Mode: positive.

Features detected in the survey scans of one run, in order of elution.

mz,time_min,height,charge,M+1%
162.021,2.37,1.5e1,-,-
128.954,2.38,2.7e1,-,-
114.970,2.38,1.6e1,-,-
113.964,2.38,5.0e1,-,-
215.137,2.38,2.6e1,-,-
128.951,2.39,3.7e1,-,-
186.965,2.39,1.7e1,-,-
111.021,2.41,1.9e1,-,-
328.190,2.42,2.3e1,-,-
121.085,2.42,1.7e1,-,-
376.180,2.42,1.4e1,-,-
169.046,2.43,3.8e1,-,-
187.057,2.44,2.2e1,-,-
389.205,2.44,1.6e1,-,-
138.058,2.45,3.3e1,-,-
116.070,2.49,2.6e1,-,-
186.960,2.49,2.3e1,-,-
286.178,2.50,4.2e1,-,-
279.106,2.51,3.5e1,-,-
114.972,2.53,1.7e1,-,-
103.055,2.54,4.5e1,-,-
107.051,2.55,2.1e1,-,-
379.161,2.57,2.1e1,-,-
137.062,2.58,4.5e1,-,-
288.199,2.59,2.1e1,-,-
311.126,2.60,5.3e1,-,-
434.155,2.60,4.1e1,-,-
130.968,2.60,4.0e1,-,-
128.953,2.60,3.7e1,-,-
186.957,2.62,2.1e1,-,-
169.049,2.63,2.4e1,-,-
370.000,2.64,5.8e1,-,-
318.193,2.65,3.8e1,-,-
157.136,2.65,2.2e1,-,-
132.103,2.65,1.7e1,-,-
185.128,2.65,1.5e1,-,-
261.044,2.66,3.9e1,-,-
157.131,2.66,2.8e1,-,-
111.018,2.66,2.2e1,-,-
217.102,2.66,2.2e1,-,-
123.042,2.66,2.0e1,-,-
165.054,2.68,2.0e1,-,-
155.004,2.68,1.6e1,-,-
102.091,2.70,2.5e1,-,-
233.148,2.70,2.2e1,-,-
202.109,2.71,3.3e1,-,-
404.144,2.71,3.9e1,-,-
173.129,2.72,3.9e1,-,-
132.099,2.72,1.5e1,-,-
279.130,2.74,3.7e1,-,-
177.056,2.74,1.4e1,-,-
331.193,2.77,1.4e1,-,-
260.159,2.78,5.5e1,-,-
102.095,2.78,2.5e1,-,-
139.017,2.78,1.5e1,-,-
158.082,2.78,1.3e1,-,-
111.021,2.79,3.3e1,-,-
308.090,2.79,2.8e1,-,-
130.966,2.80,4.2e1,-,-
375.222,2.83,1.4e1,-,-
102.090,2.84,2.8e1,-,-
401.200,2.87,1.2e1,-,-
115.968,2.88,1.3e1,-,-
116.072,2.88,1.5e1,-,-
231.173,2.89,6.7e1,-,-
363.166,2.89,3.9e1,-,-
186.956,2.90,2.7e1,-,-
179.129,2.90,2.4e1,-,-
360.220,2.91,2.4e1,-,-
398.028,2.91,1.6e1,-,-
470.142,2.92,1.6e1,-,-
213.159,2.92,1.4e1,-,-
319.140,2.93,5.7e1,-,-
350.062,2.93,4.8e1,-,-
135.102,2.93,4.4e1,-,-
155.002,2.93,2.8e1,-,-
156.972,2.94,1.2e1,-,-
102.094,2.95,2.4e1,-,-
111.017,2.97,2.3e1,-,-
206.045,3.06,3.6e1,-,-
218.112,3.09,1.8e1,-,-
111.021,3.10,2.4e1,-,-
128.953,3.11,4.7e1,-,-
186.959,3.11,2.7e1,-,-
265.153,3.12,4.5e1,-,-
116.068,3.13,2.2e1,-,-
102.093,3.15,2.5e1,-,-
158.000,3.16,1.7e1,-,-
112.014,3.17,1.5e1,-,-
130.067,3.19,2.0e1,-,-
146.058,3.20,4.6e1,-,-
192.067,3.20,2.2e1,-,-
186.953,3.20,2.0e1,-,-
209.090,3.20,2.6e1,-,-
353.091,3.22,5.1e1,-,-
406.136,3.23,5.3e1,-,-
411.081,3.23,2.3e1,-,-
389.103,3.23,1.3e1,-,-
267.131,3.24,6.1e1,-,-
158.081,3.24,2.9e1,-,-
